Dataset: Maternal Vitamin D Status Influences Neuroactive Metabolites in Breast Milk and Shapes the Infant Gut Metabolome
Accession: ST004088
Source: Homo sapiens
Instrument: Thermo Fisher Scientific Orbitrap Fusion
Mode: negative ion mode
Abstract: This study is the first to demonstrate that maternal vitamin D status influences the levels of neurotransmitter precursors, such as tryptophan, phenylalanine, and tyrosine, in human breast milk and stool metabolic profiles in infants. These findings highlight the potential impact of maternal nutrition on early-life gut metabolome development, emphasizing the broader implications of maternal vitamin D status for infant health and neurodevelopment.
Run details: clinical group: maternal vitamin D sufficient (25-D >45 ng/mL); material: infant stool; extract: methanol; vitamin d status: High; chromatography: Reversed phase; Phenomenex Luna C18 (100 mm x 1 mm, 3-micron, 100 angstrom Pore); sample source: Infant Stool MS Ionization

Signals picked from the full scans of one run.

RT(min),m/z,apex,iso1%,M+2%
17.26,451.2700,1.7e5,26,-
17.49,627.3745,2.2e5,34,8
17.49,353.2330,1.8e5,21,3
17.53,387.2861,2.5e5,21,3
17.55,168.9894,7.9e5,-,-
17.64,453.2856,5.4e5,28,4
17.72,483.3327,1.3e6,30,5
17.80,581.2400,5.4e5,37,7
17.81,267.1140,1.2e5,18,-
17.93,453.2317,6.1e5,26,4
17.93,611.3795,2.7e5,34,8
17.94,469.2264,3.5e5,27,5
17.94,465.3220,1.4e5,35,5
17.98,567.3170,3.3e5,35,-
18.05,453.2856,5.8e6,28,4
18.05,407.2800,2.1e6,26,4
18.05,243.1602,3.3e5,13,-
18.05,443.2569,1.5e5,25,27
18.05,475.2676,1.4e5,25,6
18.20,444.3329,2.7e5,26,4
18.21,497.3484,5.6e5,29,5
18.21,611.3795,2.5e5,39,9
18.41,353.2329,1.3e5,20,-
18.43,168.9894,7.7e5,-,-
18.46,470.3486,2.1e5,30,4
18.46,331.2487,1.3e5,19,-
18.56,581.2400,1.9e5,37,8
18.68,158.0823,1.6e5,-,-
18.73,313.2383,1.8e5,21,-
18.76,611.3795,4.8e5,35,8
18.90,293.1758,2.0e5,18,-
18.91,116.9285,3.4e5,-,-
19.09,385.1687,2.7e5,22,5
19.11,158.0823,1.5e5,-,-
19.15,335.2225,3.8e5,21,2
19.15,537.3434,2.4e5,35,-
19.15,437.2907,2.1e5,-,-
19.16,116.9285,3.4e5,-,-
19.22,469.2264,1.9e5,-,-
19.29,158.0823,1.5e5,-,-
